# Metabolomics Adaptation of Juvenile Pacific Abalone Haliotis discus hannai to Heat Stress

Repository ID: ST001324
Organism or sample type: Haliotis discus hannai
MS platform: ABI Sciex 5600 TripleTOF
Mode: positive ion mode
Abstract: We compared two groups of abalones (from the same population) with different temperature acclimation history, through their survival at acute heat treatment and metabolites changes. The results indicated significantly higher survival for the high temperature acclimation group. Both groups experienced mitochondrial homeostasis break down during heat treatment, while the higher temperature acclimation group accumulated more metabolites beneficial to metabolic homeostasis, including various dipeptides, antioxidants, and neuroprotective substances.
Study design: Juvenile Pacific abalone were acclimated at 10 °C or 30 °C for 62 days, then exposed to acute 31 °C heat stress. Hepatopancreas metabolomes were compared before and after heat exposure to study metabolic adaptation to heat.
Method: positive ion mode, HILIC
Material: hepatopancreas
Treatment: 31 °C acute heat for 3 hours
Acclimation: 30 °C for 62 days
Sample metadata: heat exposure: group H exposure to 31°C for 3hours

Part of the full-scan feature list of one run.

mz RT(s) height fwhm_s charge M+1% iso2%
312.115 287 4.9e3 4 - - -
301.173 287 4.9e3 4 - - -
104.928 287 3.4e3 14 - - -
290.217 287 2.9e3 3 - - -
752.318 287 2.4e4 6 1 49 15
85.027 287 2.4e4 4 - - -
475.323 287 2.0e4 9 1 28 8
184.093 287 1.8e4 4 - - -
212.101 287 1.1e4 3 - - -
231.631 287 1.1e4 5 - - -
328.055 287 2.7e3 9 - - -
324.229 287 2.6e3 6 - - -
143.054 288 4.0e3 9 - - -
259.644 288 3.5e3 6 - - -
610.184 288 3.5e3 10 - - -
244.176 288 3.3e3 5 - - -
109.075 289 1.3e4 3 - - -
393.246 289 1.2e4 9 - - -
243.168 289 8.1e3 3 - - -
268.127 289 7.9e3 3 - - -
488.307 289 7.0e3 4 - - -
275.195 289 4.4e3 3 - - -
584.399 289 3.4e3 3 1 37 -
319.124 289 2.8e3 4 - - -
304.222 289 2.7e3 5 - - -
105.068 289 2.5e3 40 - - -
254.159 289 1.2e4 4 - - -
200.048 289 9.4e3 4 - - -
141.065 289 9.3e3 3 - - -
806.295 289 9.2e3 9 1 49 17
802.264 289 9.1e3 4 1 42 -
218.138 289 8.8e3 4 - - -
250.094 289 6.7e3 4 - - -
329.242 289 6.2e3 13 1 25 -
317.217 289 5.9e3 4 - - -
280.161 289 5.5e3 10 - - -
420.146 289 5.2e3 4 - - -
666.255 289 4.9e3 3 1 35 -
161.127 289 4.7e3 5 - - -
388.244 289 4.2e3 8 - - -
249.156 289 4.2e3 9 - - -
398.225 289 3.8e3 9 - - -
1099.449 289 3.8e3 5 - - -
294.177 289 3.5e3 6 - - -
710.284 289 2.7e3 3 - - -
345.007 289 2.7e3 5 - - -
316.232 289 2.5e3 8 - - -
215.174 290 2.5e4 8 1 15 -
128.069 290 2.0e4 4 - - -
235.128 290 1.9e4 2 - - -
198.147 290 1.8e4 8 1 11 -
371.264 290 1.8e4 7 - - -
100.075 290 1.5e4 8 - - -
258.180 290 1.2e4 7 - - -
167.078 290 1.1e4 9 - - -
111.042 290 9.0e3 5 - - -
174.111 290 8.8e3 3 - - -
84.079 290 8.7e3 3 - - -
176.127 290 8.6e3 3 - - -
114.089 290 7.5e3 6 - - -
231.169 290 7.5e3 7 - - -
273.144 290 6.5e3 4 - - -
232.073 290 6.2e3 4 - - -
430.158 290 5.6e3 3 - - -
272.196 290 5.3e3 8 - - -
390.134 290 4.2e3 3 - - -
142.085 290 4.1e3 5 - - -
391.101 290 4.1e3 5 - - -
170.153 290 3.9e3 7 - - -
349.109 290 3.5e3 3 - - -
344.217 290 3.2e3 7 - - -
214.143 290 3.2e3 3 - - -
499.311 290 3.0e3 3 - - -
573.237 291 1.2e4 4 1 32 -
295.125 291 6.2e3 5 - - -
102.090 291 6.0e3 12 - - -
175.118 291 3.9e3 5 - - -
332.180 291 3.8e3 3 - - -
347.228 291 3.3e3 3 - - -
536.276 291 3.2e3 4 1 47 -
374.227 291 2.8e3 5 - - -
471.317 291 2.3e4 4 1 27 7
493.299 291 1.1e4 4 1 26 -
224.091 291 7.2e3 4 1 16 -
407.075 291 6.6e3 4 - - -
322.186 291 6.0e3 3 - - -
257.147 291 4.8e3 6 - - -
376.217 291 3.3e3 6 - - -
485.183 291 2.6e3 3 - - -
589.211 292 1.2e4 4 1 30 -
68.049 292 9.7e3 4 - - -
577.199 292 5.3e3 4 - - -
214.038 292 2.9e3 3 - - -
145.096 293 1.9e4 4 - - -
342.237 293 6.8e3 4 1 20 -
501.157 293 6.1e3 3 - - -
509.271 293 4.8e3 6 - - -
443.285 293 4.2e3 4 - - -
98.070 293 3.7e3 18 - - -
401.250 293 3.2e3 4 - - -
184.132 293 2.8e3 3 - - -
339.058 294 1.2e4 3 - - -
377.014 294 5.9e3 2 - - -
333.104 294 2.8e3 3 - - -
481.241 294 2.6e3 4 - - -
311.099 294 2.5e3 6 - - -
396.188 294 5.6e3 6 - - -
273.119 294 5.5e3 6 - - -
235.163 294 4.8e3 3 - - -
400.042 294 4.5e3 3 - - -
160.096 294 4.4e3 3 - - -
263.097 294 3.1e3 4 - - -
201.932 294 2.8e3 12 - - -
457.299 294 2.7e3 3 - - -
310.175 295 1.7e4 3 - - -
409.219 295 1.4e4 16 - - -
262.186 295 1.3e4 4 - - -
410.204 295 1.1e4 5 1 19 8
296.136 295 8.4e3 6 - - -
523.286 295 8.1e3 5 1 25 11
495.257 295 5.3e3 3 - - -
104.106 295 3.3e3 6 - - -
128.080 296 8.2e3 3 - - -
86.059 296 6.1e3 4 - - -
186.051 296 4.3e3 10 - - -
255.073 296 3.9e3 3 - - -
426.199 296 2.8e3 6 1 27 -
451.217 296 2.6e3 5 - - -
158.038 298 3.9e3 11 - - -
976.533 298 3.4e3 6 1 46 66
585.177 298 2.6e3 4 - - -
716.609 298 2.5e3 7 - - -
676.655 299 1.2e4 7 - - -
478.740 299 5.8e3 7 - - -
878.566 299 4.6e3 6 - - -
646.654 299 3.6e3 6 - - -
595.677 299 2.9e3 6 - - -
746.615 299 2.8e3 6 1 55 -
296.019 299 2.8e3 9 - - -
745.614 299 2.6e3 6 - - -
414.742 299 2.1e4 7 1 5 42
376.786 299 1.9e4 7 1 5 36
776.615 299 8.2e3 6 1 33 77
674.677 299 8.0e3 6 - - -
678.652 299 6.9e3 7 1 16 30
452.697 299 6.5e3 7 - - -
812.594 299 5.4e3 6 - - -
610.695 299 3.7e3 4 - - -
874.590 299 3.5e3 6 1 34 -
333.975 299 3.3e3 5 - - -
710.651 299 3.2e3 5 - - -
596.676 299 3.1e3 6 1 56 -
317.114 299 2.8e3 12 - - -
914.532 299 2.7e3 6 1 49 66
645.659 299 2.7e3 6 - - -
580.694 299 2.7e3 6 - - -
372.828 300 1.9e4 3 1 7 -
192.905 300 1.9e4 4 - - -
412.763 300 1.7e4 5 - - -
274.851 300 1.4e4 5 - - -
574.719 300 1.2e4 5 1 13 -
470.804 300 1.2e4 3 - - -
472.783 300 1.2e4 5 - - -
374.806 300 1.0e4 5 - - -
474.762 300 1.0e4 6 1 10 -
180.870 300 9.9e3 6 - - -
292.880 300 9.7e3 3 - - -
428.793 300 9.6e3 4 - - -
572.739 300 9.0e3 4 1 15 -
570.760 300 8.0e3 3 - - -
510.738 300 7.0e3 3 - - -
774.634 300 6.7e3 5 1 25 -
512.719 300 6.6e3 5 - - -
334.890 300 6.4e3 3 - - -
672.696 300 6.4e3 5 1 18 -
568.779 300 6.3e3 3 - - -
96.926 300 6.2e3 7 - - -
194.904 300 5.0e3 3 - - -
612.674 300 5.0e3 5 - - -
670.715 300 4.9e3 3 - - -
772.654 300 4.5e3 5 - - -
430.791 300 4.3e3 5 - - -
526.770 300 4.1e3 3 - - -
810.608 300 3.8e3 5 1 28 -
712.632 300 3.6e3 6 - - -
770.674 300 3.3e3 5 - - -
816.565 300 3.2e3 7 1 19 50
550.674 300 3.1e3 6 - - -
668.737 300 3.0e3 3 - - -
808.627 300 2.9e3 4 - - -
608.715 300 2.7e3 4 - - -
974.558 300 2.7e3 6 - - -
972.574 300 2.6e3 4 - - -
768.693 300 2.5e3 3 - - -
576.698 301 2.0e4 7 1 12 50
276.831 301 1.7e4 7 - - -
514.699 301 1.3e4 7 - - -
476.742 301 1.2e4 7 - - -
370.752 301 8.2e3 7 - - -
516.696 301 6.7e3 7 1 9 -
